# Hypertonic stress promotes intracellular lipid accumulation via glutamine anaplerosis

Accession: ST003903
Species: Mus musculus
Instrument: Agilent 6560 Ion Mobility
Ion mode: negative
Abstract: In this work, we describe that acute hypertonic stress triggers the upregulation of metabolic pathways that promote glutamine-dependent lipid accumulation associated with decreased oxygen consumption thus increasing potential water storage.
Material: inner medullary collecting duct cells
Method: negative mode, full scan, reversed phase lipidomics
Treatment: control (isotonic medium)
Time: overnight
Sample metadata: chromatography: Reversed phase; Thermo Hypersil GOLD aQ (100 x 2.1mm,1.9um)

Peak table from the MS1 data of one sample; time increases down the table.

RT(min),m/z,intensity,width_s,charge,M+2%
15.35,1404.2071,1.3e4,5,1,88
15.35,863.7844,1.3e4,90,-,-
15.35,862.7897,1.0e4,16,-,-
15.35,734.7087,1.0e4,16,-,-
15.35,1597.2870,8.6e3,8,-,-
15.37,1163.7488,2.2e4,38,-,-
15.37,718.6342,1.6e4,8,1,-
15.37,682.5911,1.4e4,8,-,-
15.37,1479.2768,1.4e4,5,1,-
15.39,683.5937,2.2e4,8,1,-
15.39,810.6350,1.7e4,14,1,-
15.39,656.5745,1.6e4,5,-,-
15.39,849.7818,1.2e4,68,-,-
15.39,1380.2020,1.0e4,4,-,-
15.39,273.0109,1.0e4,10,-,-
15.39,129.0190,9.6e3,7,-,-
15.39,285.2063,8.1e3,19,-,-
15.40,1572.2758,1.7e4,12,1,-
15.40,852.6144,1.4e4,9,-,-
15.40,369.0065,1.3e4,14,-,-
15.40,165.0386,1.2e4,4,-,-
15.40,1189.7642,8.9e3,19,-,-
15.42,869.6689,1.8e4,7,-,-
15.42,239.0591,1.5e4,4,-,-
15.42,1545.2554,1.5e4,13,1,-
15.42,649.6155,7.9e3,19,-,-
15.44,266.9880,9.1e3,5,-,-
15.45,764.7195,9.6e3,13,-,-
15.45,989.0656,7.8e3,8,-,-
15.47,242.9911,1.2e4,13,-,-
15.47,593.5820,9.5e3,22,-,-
15.49,789.7623,2.2e4,13,1,-
15.49,790.5509,1.7e4,36,-,-
15.49,715.6965,1.6e4,9,-,-
15.49,273.0084,1.1e4,5,-,-
15.49,219.0040,8.7e3,6,-,-
15.50,703.6929,1.3e4,23,-,-
15.50,917.8225,8.5e3,27,-,-
15.52,299.0009,1.3e4,12,-,-
15.52,389.0098,1.2e4,65,-,-
15.52,271.1905,8.2e3,15,-,-
15.54,304.9965,1.2e4,8,-,-
15.54,894.6233,1.1e4,6,-,-
15.54,882.7019,8.9e3,4,-,-
15.54,735.7068,8.2e3,7,-,-
15.54,329.1601,8.0e3,10,-,-
15.55,549.5595,1.3e4,21,-,-
15.55,607.6001,9.3e3,29,-,-
15.55,833.7770,8.9e3,9,-,-
15.55,155.0713,8.7e3,8,-,-
15.55,810.5276,7.9e3,9,-,-
15.57,273.0148,1.1e4,8,-,-
15.57,621.5815,8.9e3,6,-,-
15.59,868.6068,2.2e4,13,1,-
15.59,873.6767,9.5e3,4,-,-
15.59,796.6223,9.4e3,4,-,-
15.60,819.7748,2.3e4,11,1,-
15.60,830.5942,1.5e4,112,-,-
15.60,861.0531,1.2e4,36,-,-
15.60,267.0054,9.1e3,10,-,-
15.60,1002.7511,8.8e3,6,-,-
15.60,260.9955,8.1e3,11,-,-
15.62,805.7575,2.3e4,41,1,-
15.62,719.7150,2.0e4,17,-,-
15.62,379.0091,1.3e4,65,-,-
15.62,245.0021,1.3e4,15,-,-
15.62,403.0123,1.2e4,72,-,-
15.62,555.0280,9.3e3,7,-,-
15.62,1037.0680,8.2e3,7,-,-
15.64,770.6057,2.2e4,11,1,-
15.64,369.0023,1.6e4,17,-,-
15.64,801.0505,1.2e4,4,-,-
15.64,631.0271,1.1e4,56,-,-
15.64,266.9879,1.1e4,10,-,-
15.64,976.7351,9.8e3,4,-,-
15.64,285.2064,8.8e3,21,-,-
15.64,797.6192,8.8e3,9,-,-
15.65,706.6361,1.9e4,8,1,-
15.65,343.0052,1.2e4,41,-,-
15.65,703.0353,1.1e4,7,-,-
15.65,817.5952,1.1e4,20,-,-
15.65,1031.0616,8.2e3,31,-,-
15.67,244.9854,1.4e4,15,-,-
15.67,317.0035,1.3e4,42,-,-
15.67,1075.0635,8.3e3,6,-,-
15.67,1021.0652,8.2e3,9,-,-
15.69,353.0070,1.4e4,27,-,-
15.69,335.0052,1.2e4,63,-,-
15.69,284.9978,1.2e4,16,-,-
15.69,901.6681,1.1e4,12,-,-
15.69,279.0022,1.1e4,58,-,-
15.69,260.9989,9.0e3,16,-,-
15.69,211.0000,8.5e3,6,-,-
15.70,731.7256,1.6e4,11,1,-
15.70,311.0040,9.3e3,38,-,-
15.72,315.0057,1.1e4,26,-,-
15.72,835.6669,9.3e3,8,-,-
15.74,772.6218,1.9e4,12,-,-
15.74,481.0100,1.4e4,20,-,-
15.74,349.0060,1.3e4,53,-,-
15.74,337.0078,1.3e4,28,-,-
15.74,264.9911,1.3e4,32,-,-
15.75,652.6248,1.5e4,5,-,-
15.75,254.9872,1.2e4,20,-,-
15.75,806.6215,1.1e4,20,-,-
15.75,252.9909,9.8e3,18,-,-
15.75,987.0631,8.8e3,30,-,-
15.75,771.6341,8.3e3,4,-,-
15.77,1009.7467,2.3e4,12,1,-
15.77,983.7315,1.6e4,8,-,-
15.77,914.6678,1.0e4,13,-,-
15.77,952.7366,9.7e3,7,-,-
15.77,919.8341,7.9e3,8,-,-
15.77,931.8614,7.7e3,10,-,-
15.79,242.9879,1.3e4,10,-,-
15.80,761.7359,2.1e4,11,1,-
15.80,926.7114,1.0e4,8,-,-
15.80,214.9975,8.6e3,11,-,-
15.82,218.9977,9.7e3,12,-,-
15.84,266.9996,1.1e4,29,-,-
15.85,369.0071,1.5e4,5,-,-
15.85,251.0088,1.0e4,7,-,-
15.85,897.6780,8.8e3,13,-,-
15.85,1061.0652,8.6e3,9,-,-
15.85,243.1597,8.6e3,25,-,-
15.85,1037.0678,8.3e3,16,-,-
15.87,817.7965,1.7e4,33,1,-
15.87,222.9990,1.0e4,25,-,-
15.87,251.0028,1.0e4,40,-,-
15.87,1035.7637,9.5e3,10,-,-
15.87,1035.0650,8.7e3,29,-,-
15.87,1009.0661,8.4e3,20,-,-
15.87,1089.0644,8.2e3,13,-,-
15.87,1051.0683,8.0e3,14,-,-
15.87,1091.0594,7.8e3,8,-,-
15.89,814.6328,2.1e4,8,1,-
15.89,285.0011,1.3e4,29,-,-
15.89,1012.7711,1.3e4,9,1,-
15.89,186.9996,1.0e4,29,-,-
15.89,1007.0645,9.6e3,24,-,-
15.89,991.0637,9.4e3,38,-,-
15.89,265.0084,9.3e3,9,-,-
15.89,1041.0699,8.5e3,32,-,-
15.90,896.6740,1.7e4,32,-,-
15.90,1191.7797,1.4e4,25,1,-
15.90,297.0011,1.2e4,40,-,-
15.90,292.9985,1.0e4,41,-,-
15.90,815.7840,1.0e4,19,-,-
15.90,252.9908,9.9e3,18,-,-
15.90,1013.0657,9.4e3,29,-,-
15.90,776.5467,8.7e3,27,-,-
15.90,1047.0615,8.5e3,23,-,-
15.90,1049.0642,8.3e3,20,-,-
15.90,859.8100,8.2e3,7,-,-
15.90,1067.0695,7.9e3,24,-,-
15.92,938.6831,1.5e4,12,-,-
15.92,852.6136,1.2e4,5,-,-
15.92,603.0278,1.2e4,12,-,-
15.92,347.0071,1.1e4,50,-,-
15.92,369.0339,1.0e4,19,-,-
15.92,220.9847,9.4e3,14,-,-
15.92,1017.0647,9.0e3,43,-,-
15.92,1045.0683,8.0e3,31,-,-
15.94,1165.7636,1.1e4,23,-,-
15.94,903.8243,1.0e4,115,-,-
15.94,228.9908,9.8e3,19,-,-
15.94,1117.0667,8.2e3,11,-,-
15.94,1055.0689,8.2e3,26,-,-
15.94,235.0000,7.9e3,12,-,-
15.94,1101.0671,7.9e3,16,-,-
15.94,1069.0697,7.9e3,18,-,-
15.95,419.0142,1.4e4,53,-,-
15.95,242.9915,1.4e4,28,-,-
15.95,988.7688,1.3e4,10,-,-
15.95,299.0006,1.3e4,26,-,-
15.95,294.9987,1.2e4,47,-,-
15.95,847.0524,1.2e4,95,-,-
15.95,264.9959,1.2e4,25,-,-
15.95,539.0246,1.2e4,41,-,-
15.95,845.0496,1.1e4,43,-,-
15.95,271.0050,1.1e4,20,-,-
15.95,215.0924,9.8e3,12,-,-
15.95,1005.0651,8.6e3,44,-,-
15.95,1057.0685,8.6e3,14,-,-
15.95,1025.0681,8.3e3,33,-,-
15.95,1077.0635,7.9e3,17,-,-
15.95,1107.0663,7.8e3,17,-,-
15.95,1059.0655,7.8e3,34,-,-
15.97,144.9917,1.8e4,464,-,-
15.97,244.9857,1.6e4,21,-,-
15.97,273.0094,1.5e4,32,-,-
15.97,241.0073,1.4e4,84,-,-
15.97,304.9974,1.3e4,16,-,-
15.97,176.9980,1.3e4,466,-,-
15.97,305.0204,1.3e4,16,-,-
15.97,327.0014,1.2e4,39,-,-
15.97,245.0024,1.2e4,21,-,-
15.97,905.8407,9.7e3,25,-,-
15.97,229.1439,9.7e3,46,-,-
15.97,1033.0605,8.9e3,45,-,-
